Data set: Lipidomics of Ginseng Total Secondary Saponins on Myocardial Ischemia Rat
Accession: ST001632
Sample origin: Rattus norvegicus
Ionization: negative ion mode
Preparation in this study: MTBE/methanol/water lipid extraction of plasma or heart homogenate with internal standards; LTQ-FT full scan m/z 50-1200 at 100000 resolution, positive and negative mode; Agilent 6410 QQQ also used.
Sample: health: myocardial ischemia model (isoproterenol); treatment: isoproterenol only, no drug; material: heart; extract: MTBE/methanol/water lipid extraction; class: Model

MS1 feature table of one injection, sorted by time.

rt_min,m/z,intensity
7.82,826.468,4.6e3
7.84,820.515,8.4e3
7.84,967.509,8.0e3
7.84,557.320,7.3e3
7.86,895.509,1.5e4
7.86,480.309,1.1e4
7.86,1034.570,7.8e3
7.86,994.517,5.6e3
7.86,1021.537,3.1e3
7.86,554.324,2.5e3
7.87,515.239,1.4e4
7.87,1016.599,7.9e3
7.87,978.604,6.2e3
7.87,1003.687,5.4e3
7.87,1040.598,5.0e3
7.87,1071.638,3.4e3
7.89,955.531,1.1e4
7.89,557.287,7.8e3
7.89,658.333,5.9e3
7.89,607.225,4.6e3
7.89,665.290,3.7e3
7.91,924.536,1.1e4
7.91,551.259,9.2e3
7.91,953.563,4.9e3
7.91,666.340,4.6e3
7.91,583.226,2.5e3
7.92,1010.572,1.1e4
7.92,520.265,9.3e3
7.94,1075.575,7.2e3
7.94,966.661,5.1e3
7.94,588.252,2.6e3
7.94,1003.581,2.6e3
7.96,1036.589,1.3e4
7.96,662.267,1.2e4
7.96,570.280,9.9e3
7.96,1029.594,8.4e3
7.96,589.288,2.3e3
7.96,570.300,2.2e3
7.98,577.275,1.3e4
7.98,741.495,1.2e4
7.98,1023.634,7.9e3
7.98,642.340,7.5e3
7.98,1095.643,4.3e3
7.98,584.299,3.9e3
7.98,904.574,2.9e3
7.98,1072.644,2.6e3
8.00,1089.613,1.1e4
8.00,682.332,6.8e3
8.00,1067.630,4.7e3
8.01,744.292,4.2e3
8.01,1017.616,4.2e3
8.01,608.293,1.9e3
8.03,541.324,1.2e4
8.03,557.320,1.2e4
8.03,530.301,8.9e3
8.03,517.832,6.8e3
8.03,1052.653,6.3e3
8.03,532.299,3.0e3
8.03,1083.665,2.2e3
8.03,540.041,1.9e3
8.03,540.059,1.6e3
8.05,837.589,8.9e3
8.05,1085.677,7.5e3
8.05,670.288,4.6e3
8.05,1096.587,4.4e3
8.05,998.629,3.7e3
8.05,598.288,3.4e3
8.05,540.083,2.0e3
8.05,540.088,2.0e3
8.05,540.068,1.7e3
8.05,526.251,1.5e3
8.05,540.015,1.4e3
8.05,540.027,1.3e3
8.05,539.962,1.2e3
8.07,992.599,8.1e3
8.07,540.654,1.8e3
8.07,540.054,1.6e3
8.08,1129.666,1.5e4
8.08,526.285,8.9e3
8.08,1090.617,5.9e3
8.10,1015.596,9.1e3
8.10,497.267,8.2e3
8.10,1018.615,4.1e3
8.12,1115.629,8.6e3
8.12,567.366,2.6e3
8.12,1024.646,2.6e3
8.12,526.313,1.6e3
8.14,927.545,1.3e4
8.14,1001.560,1.0e4
8.14,588.252,9.4e3
8.14,585.303,7.7e3
8.14,1155.682,6.5e3
8.14,955.579,5.9e3
8.14,950.552,4.7e3
8.14,486.813,3.7e3
8.14,656.239,2.9e3
8.14,1109.600,2.9e3
8.14,567.309,2.7e3
8.14,567.300,2.5e3
8.14,567.361,2.4e3
